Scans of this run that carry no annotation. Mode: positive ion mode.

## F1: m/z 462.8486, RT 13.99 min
mass/charge: 461.285, 461.215, 395.010, 352.792, 326.946, 273.002, 227.958, 226.949, 226.918, 176.928, 158.964, 156.984, 114.998, 90.974
Int.: 72, 83, 119, 157, 105, 69, 91, 999, 94, 102, 477, 69, 66, 218

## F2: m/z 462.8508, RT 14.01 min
mass/charge: 461.305, 460.875, 351.855, 340.974, 327.865, 296.138, 294.938, 280.969, 248.016, 226.950, 218.935, 158.964, 134.996, 90.976
Int.: 122, 90, 110, 114, 98, 94, 347, 114, 82, 999, 82, 893, 102, 469

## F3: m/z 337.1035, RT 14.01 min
mass/charge: 337.102, 335.130, 296.330, 291.188, 279.192, 267.782, 221.908, 206.186, 190.896, 158.964, 146.071, 135.009, 90.975, 83.083
Int.: 999, 106, 94, 114, 69, 77, 126, 94, 188, 163, 147, 135, 90, 65

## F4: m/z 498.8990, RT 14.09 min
mass/charge: 489.768, 456.916, 368.974, 362.926, 298.986, 294.941, 292.930, 244.908, 226.949, 226.920, 191.900, 184.893, 158.963, 90.975
Int.: 94, 127, 89, 245, 78, 102, 75, 92, 999, 102, 92, 94, 283, 189

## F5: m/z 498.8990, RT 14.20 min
mass/charge: 496.327, 476.973, 430.923, 362.927, 290.963, 280.881, 260.928, 243.940, 235.811, 226.950, 226.913, 158.962, 104.990, 90.975
Int.: 124, 128, 124, 309, 262, 128, 147, 147, 124, 999, 162, 695, 162, 433

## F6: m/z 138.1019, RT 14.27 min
mass/charge: 138.100, 116.968, 115.966, 109.070, 97.072
Int.: 999, 66, 40, 66, 55

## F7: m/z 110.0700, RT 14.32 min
mass/charge: 110.072, 106.017, 97.010, 88.004, 86.921, 78.994
Int.: 999, 149, 379, 174, 31, 49

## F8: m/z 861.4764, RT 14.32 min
mass/charge: 861.477, 685.431, 607.242, 606.239, 605.237, 584.247, 583.248, 559.515, 352.892, 329.024, 323.187, 301.210, 287.982, 270.986
Int.: 999, 20, 21, 60, 126, 58, 144, 25, 23, 67, 23, 33, 22, 77

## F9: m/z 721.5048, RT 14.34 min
mass/charge: 721.497, 719.469, 686.447, 685.434, 664.455, 663.454, 608.382, 583.019, 439.201, 383.142, 243.950, 216.920, 184.887, 147.115
Int.: 500, 97, 89, 999, 49, 73, 40, 47, 42, 46, 46, 40, 58, 46

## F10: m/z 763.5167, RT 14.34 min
mass/charge: 763.517, 760.522, 226.952, 102.074, 101.070
Int.: 101, 21, 23, 107, 999

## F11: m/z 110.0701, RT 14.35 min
mass/charge: 110.070, 106.014, 98.004, 97.006, 88.003, 82.050
Int.: 999, 194, 65, 75, 75, 54

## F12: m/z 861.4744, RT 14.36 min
mass/charge: 861.475, 858.559, 800.039, 607.240, 606.241, 605.236, 585.244, 584.255, 583.250, 329.030, 301.206, 288.994, 270.982, 216.921
Int.: 999, 13, 16, 23, 70, 161, 24, 30, 101, 66, 19, 18, 22, 24

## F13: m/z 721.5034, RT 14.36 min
mass/charge: 721.502, 719.511, 719.466, 685.433, 663.449, 584.955, 575.512, 553.188, 492.741, 312.037, 303.060, 226.948, 216.919, 158.964
Int.: 694, 162, 347, 999, 101, 104, 97, 126, 107, 94, 97, 198, 114, 276

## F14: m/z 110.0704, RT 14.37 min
mass/charge: 110.071, 98.950
Int.: 999, 91

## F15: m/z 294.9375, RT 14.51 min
mass/charge: 293.155, 254.294, 254.267, 235.239, 227.957, 226.950, 226.908, 181.046, 158.963, 158.935, 125.134, 111.121, 90.975, 83.076
Int.: 39, 47, 61, 61, 54, 999, 38, 39, 637, 39, 36, 44, 438, 50

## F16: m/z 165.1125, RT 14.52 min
mass/charge: 165.112, 151.110, 148.086, 145.099, 126.094, 125.077, 124.087, 123.088, 120.967, 119.977, 96.084, 83.056, 80.948, 77.939
Int.: 999, 65, 166, 101, 70, 177, 236, 79, 53, 138, 79, 53, 79, 70

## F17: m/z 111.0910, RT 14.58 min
mass/charge: 111.090, 106.015, 98.004, 97.009, 88.004
Int.: 999, 61, 96, 216, 149

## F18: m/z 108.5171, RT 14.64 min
mass/charge: 107.016, 106.014, 99.951, 98.013, 97.008, 96.010, 89.949, 89.007, 88.004, 87.005, 86.006, 78.890, 77.997
Int.: 222, 366, 87, 999, 231, 360, 65, 87, 144, 194, 42, 107, 84

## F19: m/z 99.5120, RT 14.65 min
mass/charge: 98.006, 97.078, 97.009, 94.943, 92.946, 89.003, 88.004, 78.998
Int.: 49, 20, 999, 24, 64, 68, 440, 34

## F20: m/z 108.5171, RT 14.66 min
mass/charge: 107.017, 106.013, 105.015, 104.035, 99.013, 98.012, 96.009, 95.031, 95.011, 89.951, 89.004, 88.004, 87.004, 86.007
Int.: 165, 207, 210, 90, 108, 999, 771, 111, 117, 126, 87, 90, 477, 183

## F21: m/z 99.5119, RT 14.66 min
mass/charge: 98.006, 97.009, 96.010, 92.947, 89.001, 88.004, 87.872, 87.003, 80.091, 79.017, 78.996, 74.938
Int.: 144, 999, 93, 29, 58, 341, 25, 36, 23, 26, 22, 48

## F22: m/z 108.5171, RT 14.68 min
mass/charge: 104.037, 99.988, 99.949, 98.013, 97.010, 96.008, 95.028, 95.011, 90.949, 88.004, 87.003, 86.004, 82.013, 78.000
Int.: 72, 105, 55, 270, 91, 729, 107, 58, 69, 52, 999, 333, 127, 113

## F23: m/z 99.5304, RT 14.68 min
mass/charge: 98.006, 97.009, 96.008, 92.944, 90.948, 89.000, 88.003, 87.004, 79.018, 79.001
Int.: 122, 999, 130, 25, 20, 104, 440, 207, 63, 80

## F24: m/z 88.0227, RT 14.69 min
mass/charge: 88.023, 86.009
Int.: 695, 999

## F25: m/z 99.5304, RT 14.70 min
mass/charge: 98.007, 97.028, 97.008, 96.008, 92.947, 90.947, 88.022, 88.002, 87.031, 87.003, 83.972, 80.000, 78.000
Int.: 209, 276, 982, 776, 206, 151, 332, 385, 84, 999, 73, 100, 95

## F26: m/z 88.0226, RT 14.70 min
mass/charge: 86.028, 86.005, 81.981, 78.001
Int.: 607, 999, 228, 215

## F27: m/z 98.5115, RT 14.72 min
mass/charge: 97.005, 96.009, 95.028, 95.011, 93.011, 90.947, 88.998, 88.023, 88.003, 87.948, 87.103, 87.004, 86.931, 77.996
Int.: 57, 810, 38, 56, 28, 80, 28, 31, 27, 25, 30, 999, 25, 33

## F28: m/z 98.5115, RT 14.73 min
mass/charge: 97.011, 96.009, 95.983, 95.012, 88.024, 87.004, 86.974, 77.997
Int.: 116, 821, 20, 57, 32, 999, 28, 48

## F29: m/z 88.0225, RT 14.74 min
mass/charge: 88.023, 86.006, 82.014, 77.998
Int.: 142, 776, 89, 999

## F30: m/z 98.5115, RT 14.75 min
mass/charge: 97.008, 96.009, 95.007, 87.004, 86.006, 78.000
Int.: 64, 891, 33, 999, 54, 20

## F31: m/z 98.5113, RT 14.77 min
mass/charge: 96.009, 95.014, 90.945, 88.998, 88.006, 87.003, 86.077, 86.007, 77.999
Int.: 942, 38, 60, 22, 25, 999, 22, 50, 88

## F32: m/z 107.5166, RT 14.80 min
mass/charge: 105.012, 104.036, 104.016, 98.013, 95.012, 90.940, 87.002, 86.044, 86.005, 76.991
Int.: 190, 190, 285, 147, 890, 90, 266, 157, 999, 209

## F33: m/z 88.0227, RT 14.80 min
mass/charge: 86.006, 78.000, 77.002
Int.: 999, 346, 175

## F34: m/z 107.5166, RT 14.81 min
mass/charge: 106.012, 104.017, 99.013, 98.008, 97.988, 97.950, 96.008, 95.987, 95.009, 94.985, 90.947, 87.004, 86.005, 78.996
Int.: 131, 88, 127, 92, 131, 135, 142, 131, 622, 85, 85, 154, 999, 85

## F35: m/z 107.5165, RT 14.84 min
mass/charge: 98.950, 95.010, 87.004, 86.005, 78.997
Int.: 162, 999, 230, 706, 85

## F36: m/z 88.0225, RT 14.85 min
mass/charge: 86.006, 85.959, 82.996, 77.998, 77.002
Int.: 999, 159, 143, 461, 533

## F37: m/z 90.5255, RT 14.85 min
mass/charge: 88.024, 88.002, 87.003, 86.886, 79.016, 77.999
Int.: 122, 76, 999, 27, 69, 93

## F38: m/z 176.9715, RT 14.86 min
mass/charge: 176.969, 162.971, 160.990, 159.968, 158.958, 158.002, 153.958, 150.011, 146.964, 141.961, 135.944, 125.002, 114.969, 84.959
Int.: 931, 246, 150, 219, 999, 192, 265, 283, 246, 187, 178, 182, 429, 160

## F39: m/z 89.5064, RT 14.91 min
mass/charge: 87.004, 86.007, 77.998
Int.: 999, 48, 55

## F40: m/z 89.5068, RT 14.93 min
mass/charge: 87.004, 86.004, 77.997
Int.: 999, 35, 49

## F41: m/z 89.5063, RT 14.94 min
mass/charge: 87.003, 86.006, 77.997
Int.: 999, 60, 23

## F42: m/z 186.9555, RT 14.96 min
mass/charge: 181.948, 163.943, 161.970, 146.962, 145.927, 141.957, 136.950, 135.942, 128.949, 118.944, 117.984, 114.969, 107.950, 74.952
Int.: 733, 999, 276, 276, 221, 280, 423, 344, 315, 561, 217, 231, 261, 231

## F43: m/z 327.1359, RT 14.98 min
mass/charge: 314.912, 285.108, 282.914, 282.885, 271.094, 263.906, 241.042, 234.878, 227.069, 213.053, 206.824, 189.876, 155.143, 131.049
Int.: 205, 261, 192, 999, 869, 205, 236, 199, 763, 261, 180, 205, 174, 186

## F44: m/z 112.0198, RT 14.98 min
mass/charge: 108.953, 106.016, 105.015, 99.948, 99.012, 98.006, 97.009, 96.009, 90.948, 89.003, 88.950, 88.005, 87.003, 77.997
Int.: 28, 62, 104, 275, 69, 35, 42, 694, 172, 40, 24, 51, 999, 70

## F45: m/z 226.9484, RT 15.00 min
mass/charge: 213.056, 204.966, 202.970, 201.056, 186.955, 184.965, 181.952, 175.039, 163.938, 145.931, 128.951, 118.942, 114.968, 90.949
Int.: 251, 530, 255, 350, 826, 366, 999, 263, 551, 419, 444, 222, 288, 308

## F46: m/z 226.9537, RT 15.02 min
mass/charge: 204.965, 186.955, 184.968, 182.954, 181.951, 174.982, 163.942, 157.969, 145.929, 131.043, 128.951, 117.983, 114.973, 113.968
Int.: 302, 537, 305, 131, 999, 186, 372, 111, 179, 119, 123, 165, 184, 237

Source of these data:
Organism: Citrus sinensis
Instrument: maXis 4G
Preparation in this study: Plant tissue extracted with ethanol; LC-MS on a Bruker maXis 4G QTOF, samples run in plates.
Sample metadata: genotype: rootstock: 897 (Cleo x Flying Dragon Trifoliate); health: Non-Survivor; hlb disease rating: 3; strain: Ruby Red; material: Leaf
Data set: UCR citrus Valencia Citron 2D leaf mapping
